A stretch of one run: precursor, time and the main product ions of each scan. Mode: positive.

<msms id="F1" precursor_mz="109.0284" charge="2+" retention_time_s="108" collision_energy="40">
<peak_mz>56.9651 84.0443 97.5205 76.5152 88.5152 85.5206 67.5100 79.0180 67.0544 72.9373 90.9029 56.0497 106.5259 116.0017 97.0074 81.0337 77.0129 109.0308 88.0236 166.2599 71.9295 53.0390</peak_mz>
<rel>100 61 58 30 25 14 13 11 6 6 6 5 4 4 4 3 3 3 3 3 3 3</rel>
</msms>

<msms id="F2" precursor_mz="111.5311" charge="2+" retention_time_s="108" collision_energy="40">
<peak_mz>56.9651 84.0444 97.5205 88.5153 88.0232 79.0177 67.5100 76.5151 106.5257 56.0497 85.5203 55.0546 98.0220 83.0491 58.5050 68.0496</peak_mz>
<rel>100 64 38 24 20 17 16 15 8 6 5 4 2 2 2 2</rel>
</msms>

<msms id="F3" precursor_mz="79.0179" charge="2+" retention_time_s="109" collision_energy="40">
<peak_mz>56.9651 76.5151 67.5100 85.5204 58.5049 88.0233 74.9754</peak_mz>
<rel>100 48 36 9 4 2 2</rel>
</msms>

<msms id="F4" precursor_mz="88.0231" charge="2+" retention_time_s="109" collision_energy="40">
<peak_mz>56.9651 76.5152 67.5100 85.5206 88.0233 79.0179 58.5048 60.0448 77.0130 70.0651 74.9754</peak_mz>
<rel>100 46 34 11 8 7 6 4 4 3 2</rel>
</msms>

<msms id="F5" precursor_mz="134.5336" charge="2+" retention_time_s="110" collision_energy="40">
<peak_mz>97.5204 84.0443 56.9651 88.5151 97.0076 109.0284 106.5257 100.0233 111.5176 72.0810 125.0022 98.0221 88.9524 97.9913 158.0124 79.5096 116.0018 56.0499</peak_mz>
<rel>100 56 53 38 25 21 17 15 9 9 8 6 5 5 4 4 4 2</rel>
</msms>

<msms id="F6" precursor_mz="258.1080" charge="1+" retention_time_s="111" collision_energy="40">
<peak_mz>84.0442 130.0497 151.6360 82.2153 220.7113 62.3984 98.4694 64.2639 50.2632</peak_mz>
<rel>100 18 10 10 10 9 9 9 8</rel>
</msms>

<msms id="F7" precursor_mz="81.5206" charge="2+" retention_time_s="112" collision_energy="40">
<peak_mz>56.9651 76.5150 67.5100 60.9580 69.5066 85.5206 78.5120 58.5047</peak_mz>
<rel>100 55 38 13 8 6 6 2</rel>
</msms>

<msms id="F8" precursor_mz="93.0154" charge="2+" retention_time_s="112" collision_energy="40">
<peak_mz>60.9580 56.9651 78.5117 69.5066 84.9598 57.0338 90.0199 76.5150 81.0141 91.0103 60.5014 75.0262 63.5750 102.9700 81.6055 50.6756 122.5899 118.9905 179.6845 51.1225 53.5718</peak_mz>
<rel>100 93 69 58 43 11 10 9 9 8 8 7 5 5 5 5 5 5 4 4 4</rel>
</msms>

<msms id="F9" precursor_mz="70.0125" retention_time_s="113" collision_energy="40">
<peak_mz>56.9651 67.5100 58.5049</peak_mz>
<rel>100 41 6</rel>
</msms>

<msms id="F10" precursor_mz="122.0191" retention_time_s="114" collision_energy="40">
<peak_mz>84.9597 122.0192 56.9651 97.0076 61.0399 102.9703 88.0231 105.0032 99.0032 79.0177 78.9970 95.0488</peak_mz>
<rel>100 58 30 27 25 24 13 7 7 7 6 4</rel>
</msms>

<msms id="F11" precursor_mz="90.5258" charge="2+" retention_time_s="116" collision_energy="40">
<peak_mz>56.9651 76.5151 67.5100 88.0231 58.5048 85.5204 79.0178 77.0171</peak_mz>
<rel>100 55 47 11 10 8 8 2</rel>
</msms>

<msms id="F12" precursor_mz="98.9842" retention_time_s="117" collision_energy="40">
<peak_mz>56.9651 98.9841 88.0231 79.0177 97.0076 97.0283 72.0443 71.0492 78.9970 70.0126</peak_mz>
<rel>100 43 26 23 18 4 3 3 3 3</rel>
</msms>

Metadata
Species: Canis lupus familiaris
Mass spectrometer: Thermo Q Exactive Orbitrap
Material: serum
Sample: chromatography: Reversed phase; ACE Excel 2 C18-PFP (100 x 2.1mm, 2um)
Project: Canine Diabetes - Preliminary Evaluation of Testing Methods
